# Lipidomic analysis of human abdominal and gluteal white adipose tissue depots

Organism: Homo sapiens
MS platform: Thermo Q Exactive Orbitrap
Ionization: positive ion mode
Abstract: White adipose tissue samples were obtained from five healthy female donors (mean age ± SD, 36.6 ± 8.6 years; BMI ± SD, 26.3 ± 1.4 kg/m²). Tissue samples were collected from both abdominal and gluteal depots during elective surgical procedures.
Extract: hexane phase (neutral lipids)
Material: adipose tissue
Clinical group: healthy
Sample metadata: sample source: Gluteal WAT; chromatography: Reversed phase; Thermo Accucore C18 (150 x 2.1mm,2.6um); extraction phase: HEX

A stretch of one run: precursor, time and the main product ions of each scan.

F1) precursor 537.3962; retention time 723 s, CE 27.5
# peak_mz	height
254.248	3
281.296	26
282.280	100
299.306	26
310.311	2
537.396	26

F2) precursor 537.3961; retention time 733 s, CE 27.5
# peak_mz	height
57.071	3
71.086	2
281.296	30
282.280	100
299.306	24
537.396	46

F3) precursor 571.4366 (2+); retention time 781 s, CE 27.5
# peak_mz	height
85.102	13
87.045	10
89.060	100
90.064	12
96.963	22
96.966	15
133.086	97
134.090	15
135.117	11
149.118	18
164.921	29
177.112	33
221.138	7
283.176	8
342.340	7
343.132	9
350.823	9
360.972	6
513.095	15
739.465	7
757.847	7
847.484	7

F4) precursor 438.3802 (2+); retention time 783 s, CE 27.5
# peak_mz	height
66.296	6
66.298	19
71.086	10
80.949	36
85.102	9
89.060	77
90.977	30
96.965	10
98.920	5
107.071	9
107.967	30
133.086	100
149.118	12
151.097	11
158.964	21
164.921	7
175.954	5
177.112	17
195.124	5
216.923	36
226.953	10
239.149	78

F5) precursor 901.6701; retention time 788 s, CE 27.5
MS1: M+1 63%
# peak_mz	height
67.055	1
81.071	2
83.086	1
95.086	2
96.964	2
97.102	1
109.102	1
121.102	1
123.117	1
135.117	1
257.079	1
601.523	1
602.525	2
604.538	1
901.669	100

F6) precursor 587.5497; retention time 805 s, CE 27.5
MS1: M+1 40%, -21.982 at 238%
# peak_mz	height
587.453	1
587.473	1
587.550	100
587.648	1

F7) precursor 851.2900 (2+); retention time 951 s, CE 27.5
# peak_mz	height
123.117	7
167.056	17
169.053	8
225.043	26
226.043	12
227.040	21
239.095	44
239.237	7
240.096	24
241.092	32
242.093	10
265.253	10
299.062	12
300.063	8
301.059	15
302.059	7
549.490	9
550.492	12
551.504	50
552.508	20
577.520	100
578.523	43

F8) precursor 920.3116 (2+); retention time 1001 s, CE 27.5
# peak_mz	height
149.045	10
167.056	26
209.103	13
221.085	18
225.043	62
227.023	5
239.095	100
281.142	16
285.101	11
295.104	22
299.062	46
313.114	9
319.225	7
341.109	7
355.070	7
355.161	4
369.123	13
602.523	4
637.481	6
638.485	6
639.497	4
640.500	4

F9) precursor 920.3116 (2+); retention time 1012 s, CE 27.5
# peak_mz	height
149.045	11
167.056	25
209.103	13
221.085	18
225.043	60
239.095	100
281.142	17
285.101	11
295.104	23
299.062	49
313.114	9
317.209	10
341.109	7
355.070	7
369.123	13
601.520	16
602.524	39
603.531	20
604.539	21
605.544	8
637.481	11
638.485	14

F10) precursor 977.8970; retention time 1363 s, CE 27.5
# peak_mz	height
90.092	13
90.977	3
95.086	3
101.084	2
101.088	4
265.253	2
603.536	8
605.551	13
625.518	12
627.533	18
909.790	100

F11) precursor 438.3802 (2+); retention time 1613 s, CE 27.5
# peak_mz	height
66.290	4
66.292	11
71.086	5
80.949	35
85.102	3
89.060	90
90.977	26
96.963	7
98.919	4
107.071	6
107.967	21
133.086	100
149.117	10
151.097	11
158.964	19
177.112	17
195.123	10
216.923	30
226.951	6
227.201	5
239.149	68
243.942	4

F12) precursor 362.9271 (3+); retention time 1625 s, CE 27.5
# peak_mz	height
89.060	6
90.977	100
133.086	5
139.043	8
149.024	5
158.964	96
195.123	4
226.952	19
251.047	8
251.168	2
311.105	2

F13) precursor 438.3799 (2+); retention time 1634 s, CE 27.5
# peak_mz	height
65.580	6
65.582	18
71.086	6
80.949	35
85.102	3
89.060	82
90.977	21
96.964	10
107.071	7
107.967	21
133.086	100
149.118	12
151.097	10
158.964	16
175.955	6
177.113	20
195.123	9
216.923	26
226.952	8
227.201	5
239.149	83
243.942	4

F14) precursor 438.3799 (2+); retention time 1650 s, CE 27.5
# peak_mz	height
66.290	9
66.293	3
71.086	6
80.949	34
89.060	79
90.977	23
96.964	6
98.919	3
107.071	7
107.967	21
133.086	100
149.117	13
151.097	10
158.964	21
175.955	3
177.113	18
195.123	11
216.923	22
226.952	7
227.201	4
239.149	73
243.941	3

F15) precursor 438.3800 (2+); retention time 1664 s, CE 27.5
# peak_mz	height
66.290	7
66.292	7
71.086	10
80.949	36
89.060	84
90.977	26
96.964	6
107.071	9
107.967	22
133.086	100
149.118	14
151.097	10
158.964	20
175.955	5
177.113	17
195.123	12
216.923	30
226.952	7
227.201	3
239.149	70
243.943	7
690.609	3

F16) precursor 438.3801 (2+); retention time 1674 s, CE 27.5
# peak_mz	height
62.983	3
65.920	16
80.949	35
85.102	3
89.060	72
90.977	25
96.963	5
96.966	4
98.919	3
107.071	7
107.967	18
133.086	100
149.117	15
151.097	7
158.964	18
175.955	3
177.113	15
195.123	6
216.923	24
226.951	9
239.149	70
243.942	6

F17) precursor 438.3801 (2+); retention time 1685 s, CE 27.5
# peak_mz	height
62.983	4
71.086	9
80.949	32
85.102	3
89.060	86
90.977	24
96.964	15
107.071	7
107.967	30
109.102	4
133.086	100
149.117	12
151.097	12
158.965	15
175.955	7
177.113	20
195.123	9
216.923	31
226.952	13
227.201	6
239.149	79
243.942	4

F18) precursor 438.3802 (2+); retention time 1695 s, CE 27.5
# peak_mz	height
66.291	8
69.071	3
71.086	4
80.949	32
89.060	77
90.977	17
96.965	4
98.919	4
107.071	8
107.967	19
133.086	100
149.118	11
151.097	9
158.964	16
175.955	4
177.113	21
195.123	8
216.923	23
226.952	7
227.201	5
239.149	65
243.942	5

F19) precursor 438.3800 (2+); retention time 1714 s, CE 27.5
# peak_mz	height
66.293	7
66.295	6
71.086	5
80.949	48
85.102	4
89.060	85
90.977	30
96.965	7
107.071	6
107.967	25
133.086	100
149.118	13
151.097	11
158.965	21
175.955	6
177.113	17
183.175	3
195.123	6
216.923	30
226.952	7
239.149	85
243.942	9

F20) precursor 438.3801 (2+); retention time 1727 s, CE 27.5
# peak_mz	height
62.983	4
71.086	5
80.949	40
85.102	5
89.060	88
90.977	33
96.962	6
96.966	8
107.071	10
107.967	24
133.086	100
149.118	14
151.097	11
158.964	23
175.955	5
177.113	21
195.123	8
216.923	26
226.952	13
227.201	5
239.149	79
243.942	7

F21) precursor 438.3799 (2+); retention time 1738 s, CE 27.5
# peak_mz	height
62.983	4
71.086	6
80.949	46
85.102	6
89.060	93
90.977	39
96.964	21
98.920	6
107.071	7
107.967	28
133.086	100
149.118	14
151.097	13
158.964	24
175.955	5
177.113	17
195.123	13
216.923	38
226.952	8
227.201	6
239.149	83
243.942	5

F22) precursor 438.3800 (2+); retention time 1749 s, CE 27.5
# peak_mz	height
62.983	4
66.293	9
71.086	7
80.949	37
85.102	5
89.060	67
90.977	26
96.964	7
107.071	7
107.967	24
133.086	100
149.118	11
151.097	8
158.964	21
175.955	5
177.113	19
195.124	6
216.923	25
226.952	8
227.201	4
239.149	70
243.943	3

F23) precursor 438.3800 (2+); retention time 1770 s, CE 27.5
# peak_mz	height
71.086	4
80.949	37
85.102	4
89.060	79
90.977	23
96.964	19
98.920	3
107.071	6
107.967	27
133.086	100
149.118	13
151.097	10
158.964	27
175.955	6
177.113	16
195.123	10
216.923	32
226.952	11
227.201	6
228.359	4
239.149	77
243.942	6

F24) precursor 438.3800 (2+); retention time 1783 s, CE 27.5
# peak_mz	height
66.293	5
66.295	11
71.086	5
80.949	40
85.102	3
89.060	71
90.977	32
96.965	6
107.071	6
107.967	27
133.086	100
149.118	13
151.097	14
158.964	23
175.954	8
177.113	17
195.123	7
216.923	28
221.139	3
226.952	10
239.149	84
243.942	5

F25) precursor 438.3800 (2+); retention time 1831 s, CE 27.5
# peak_mz	height
66.295	9
71.086	8
80.949	44
85.102	5
89.060	82
90.977	41
96.965	6
98.920	4
107.071	6
107.967	26
133.086	100
149.118	14
151.097	12
158.964	24
175.955	6
177.113	15
195.123	8
216.923	34
226.952	10
233.913	4
239.149	82
243.942	7

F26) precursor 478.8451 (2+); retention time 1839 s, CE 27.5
# peak_mz	height
71.086	3
80.949	59
81.071	4
89.060	3
90.977	34
95.086	9
96.965	7
109.102	3
121.102	4
130.970	3
133.086	2
148.935	4
158.964	31
188.928	6
198.957	9
206.894	13
216.923	100
226.952	27
274.882	2
343.132	16
359.198	4
419.258	3

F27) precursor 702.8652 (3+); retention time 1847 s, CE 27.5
# peak_mz	height
158.964	13
177.112	2
226.952	100
294.939	6
362.927	14
430.916	3

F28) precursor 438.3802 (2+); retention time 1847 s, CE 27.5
# peak_mz	height
66.297	13
71.086	4
80.949	45
85.102	3
89.060	77
90.977	31
96.965	3
98.920	3
107.071	7
107.967	25
133.086	100
149.118	15
151.097	12
158.964	25
175.955	7
177.112	20
195.123	6
216.923	35
226.952	11
227.201	5
239.149	77
243.942	8

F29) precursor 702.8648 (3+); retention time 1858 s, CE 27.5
# peak_mz	height
158.964	11
177.113	2
226.952	100
294.940	5
362.927	15

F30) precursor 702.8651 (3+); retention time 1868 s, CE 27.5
# peak_mz	height
158.964	14
177.113	2
226.952	100
294.940	6
362.927	13
430.915	3

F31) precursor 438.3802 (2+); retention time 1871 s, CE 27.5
# peak_mz	height
66.297	10
66.299	5
71.086	8
80.949	37
89.060	74
90.977	31
96.963	6
98.920	5
107.071	11
107.967	31
133.086	100
149.118	15
151.097	9
158.965	27
175.955	5
177.112	15
195.123	8
216.923	34
226.952	12
227.202	3
239.149	78
243.942	6

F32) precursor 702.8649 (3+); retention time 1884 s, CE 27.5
# peak_mz	height
158.964	14
226.952	100
294.940	5
362.927	17
430.915	4

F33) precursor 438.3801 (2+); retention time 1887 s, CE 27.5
# peak_mz	height
66.300	14
71.086	7
80.949	42
85.102	5
89.060	91
90.977	37
96.965	8
98.920	7
107.071	7
107.967	26
133.086	100
149.117	11
151.097	8
158.964	24
175.955	7
177.112	19
195.123	7
216.923	33
226.952	11
227.201	7
239.149	76
243.942	5

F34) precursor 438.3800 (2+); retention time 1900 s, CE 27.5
# peak_mz	height
66.301	10
71.086	5
80.949	30
85.102	4
89.060	85
90.977	29
96.965	7
98.919	4
107.071	6
107.967	22
133.086	100
149.118	10
151.097	9
158.964	20
175.955	6
177.113	18
195.123	10
216.923	34
226.952	9
227.201	4
239.149	66
243.942	6

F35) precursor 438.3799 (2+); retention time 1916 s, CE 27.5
# peak_mz	height
66.299	7
66.301	4
71.086	8
80.949	31
85.102	6
89.060	83
90.977	32
96.964	7
98.920	6
107.071	6
107.967	26
133.086	100
149.118	15
151.097	8
158.964	21
175.955	5
177.113	16
195.123	9
216.923	33
226.952	11
239.149	77
243.942	6

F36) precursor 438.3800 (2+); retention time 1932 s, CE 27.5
# peak_mz	height
66.302	11
71.086	5
80.949	39
85.102	5
89.060	84
90.977	28
96.964	5
98.920	5
107.071	7
107.967	26
133.086	100
149.118	12
151.097	13
158.964	23
175.955	8
177.112	20
195.123	6
216.923	32
226.952	8
227.201	4
239.149	70
243.942	6

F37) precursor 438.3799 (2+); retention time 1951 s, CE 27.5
# peak_mz	height
71.086	4
80.949	46
81.071	4
89.060	78
90.977	47
96.964	16
98.920	7
107.071	8
107.967	29
133.086	100
148.936	4
149.118	10
151.097	10
158.964	26
175.955	7
177.112	21
195.123	9
216.923	44
226.952	15
233.914	3
239.149	78
243.942	8

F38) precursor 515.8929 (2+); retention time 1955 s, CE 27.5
# peak_mz	height
81.071	4
90.977	39
95.086	4
107.967	37
109.102	3
127.112	14
145.122	4
155.143	4
158.964	72
175.955	14
176.066	2
226.952	100
243.942	43
313.274	2
327.254	22
355.285	41
481.353	3
481.389	2

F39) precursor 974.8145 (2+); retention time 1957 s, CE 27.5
# peak_mz	height
158.964	10
226.952	100
294.940	13
362.927	63
430.915	48
498.902	9
566.890	5
634.878	2
702.864	2

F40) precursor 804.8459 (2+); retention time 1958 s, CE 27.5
# peak_mz	height
158.964	31
226.952	100
270.978	2
294.940	7
362.927	41
430.915	39
498.903	9
566.890	7
634.876	3

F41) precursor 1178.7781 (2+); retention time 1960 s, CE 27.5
# peak_mz	height
226.952	72
294.940	11
362.927	78
430.915	100
498.902	29
566.890	21
634.877	10
702.865	7
770.853	4
838.839	2
906.827	2

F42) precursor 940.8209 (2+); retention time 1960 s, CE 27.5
# peak_mz	height
158.964	28
226.952	100
227.955	2
270.978	2
294.939	8
362.927	44
430.915	56
498.902	23
566.890	21
634.876	13
702.865	11
770.854	4
838.844	2

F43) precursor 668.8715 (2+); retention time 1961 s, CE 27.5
# peak_mz	height
95.086	4
96.962	4
96.965	10
109.102	3
133.086	5
135.003	4
135.117	3
158.964	30
226.952	100
228.446	2
270.979	4
294.940	5
362.927	25
367.285	2
430.915	14
498.903	3

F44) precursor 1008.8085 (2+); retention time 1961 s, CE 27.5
# peak_mz	height
158.964	35
226.952	100
270.979	2
294.939	5
362.927	39
430.884	2
430.915	61
498.902	21
566.890	28
634.878	16
702.864	13
770.852	12
838.838	5

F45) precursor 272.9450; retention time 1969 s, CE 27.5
# peak_mz	height
90.977	100
96.964	3
204.957	4

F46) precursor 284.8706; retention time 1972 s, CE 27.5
# peak_mz	height
66.009	4
164.921	100

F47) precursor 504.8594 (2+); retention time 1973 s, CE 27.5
# peak_mz	height
89.060	3
96.966	2
133.086	3
164.921	22
213.112	5
231.123	3
232.908	100
300.896	79
313.274	5
368.822	51
368.883	5
428.881	2
469.352	3

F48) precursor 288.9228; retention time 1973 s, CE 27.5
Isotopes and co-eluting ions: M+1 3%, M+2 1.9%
# peak_mz	height
90.977	100
220.935	11

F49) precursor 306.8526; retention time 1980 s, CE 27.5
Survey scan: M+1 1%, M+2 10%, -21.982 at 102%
# peak_mz	height
164.921	100
306.852	9

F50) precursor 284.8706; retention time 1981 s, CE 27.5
# peak_mz	height
95.086	2
164.921	100

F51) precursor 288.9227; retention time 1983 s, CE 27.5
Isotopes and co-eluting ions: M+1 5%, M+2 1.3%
# peak_mz	height
90.977	100
220.935	11

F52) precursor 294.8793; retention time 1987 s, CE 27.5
# peak_mz	height
57.071	5
65.923	5
67.055	3
69.071	3
71.086	3
81.071	4
83.086	4
93.070	3
95.086	3
96.965	2
109.065	6
119.086	4
121.102	2
123.081	2
137.060	9
164.921	100
167.143	6
226.891	6
244.902	8
267.918	3
277.217	6
286.949	9

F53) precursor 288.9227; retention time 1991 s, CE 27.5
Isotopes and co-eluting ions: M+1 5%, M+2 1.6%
# peak_mz	height
90.977	100
220.935	11

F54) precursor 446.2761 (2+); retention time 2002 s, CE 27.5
# peak_mz	height
66.302	29
66.308	24
66.309	54
66.311	26
83.086	32
89.060	33
96.963	24
96.966	28
111.045	19
129.055	51
133.086	33
147.066	85
201.112	73
211.133	55
229.144	100
271.191	23
283.191	24
313.275	35
317.175	17
339.181	19
411.311	42
429.248	32

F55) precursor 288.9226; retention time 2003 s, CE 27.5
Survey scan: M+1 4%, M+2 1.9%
# peak_mz	height
90.977	100
96.965	3
220.935	10

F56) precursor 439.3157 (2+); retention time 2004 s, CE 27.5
# peak_mz	height
66.302	9
66.304	18
81.071	58
83.086	17
85.102	11
89.060	94
95.086	16
96.965	13
97.102	10
107.071	9
107.086	20
109.102	19
121.102	22
133.086	100
135.117	90
149.118	15
149.133	12
177.113	20
191.179	27
239.150	8
283.175	11
360.893	14

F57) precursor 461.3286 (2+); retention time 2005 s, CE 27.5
# peak_mz	height
66.301	12
66.304	23
66.309	14
66.310	27
66.312	15
80.948	13
89.060	100
96.964	23
107.071	12
107.086	19
109.102	10
121.102	9
133.086	87
135.117	75
149.118	15
149.133	12
177.112	33
191.180	18
278.900	10
283.174	9
314.276	14
426.329	11

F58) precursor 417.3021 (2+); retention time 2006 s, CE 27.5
# peak_mz	height
65.857	10
65.859	64
69.071	11
89.058	11
89.060	73
96.964	30
107.086	12
121.102	14
133.086	100
135.117	83
142.939	11
177.113	25
180.669	8
191.180	21
223.478	8
239.149	19
296.864	22
314.875	12
327.201	12
338.911	17
356.921	8
383.382	9

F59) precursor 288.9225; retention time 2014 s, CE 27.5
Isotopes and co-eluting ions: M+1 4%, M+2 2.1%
# peak_mz	height
90.977	100
220.935	13

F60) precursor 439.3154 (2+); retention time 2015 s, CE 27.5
# peak_mz	height
66.054	20
66.056	33
67.055	10
71.086	11
81.071	53
83.086	15
85.102	16
89.060	100
95.086	24
96.964	25
107.086	14
109.102	16
121.102	26
133.086	92
135.117	89
149.117	15
149.133	10
177.113	16
191.180	23
239.150	12
283.175	12
327.203	13
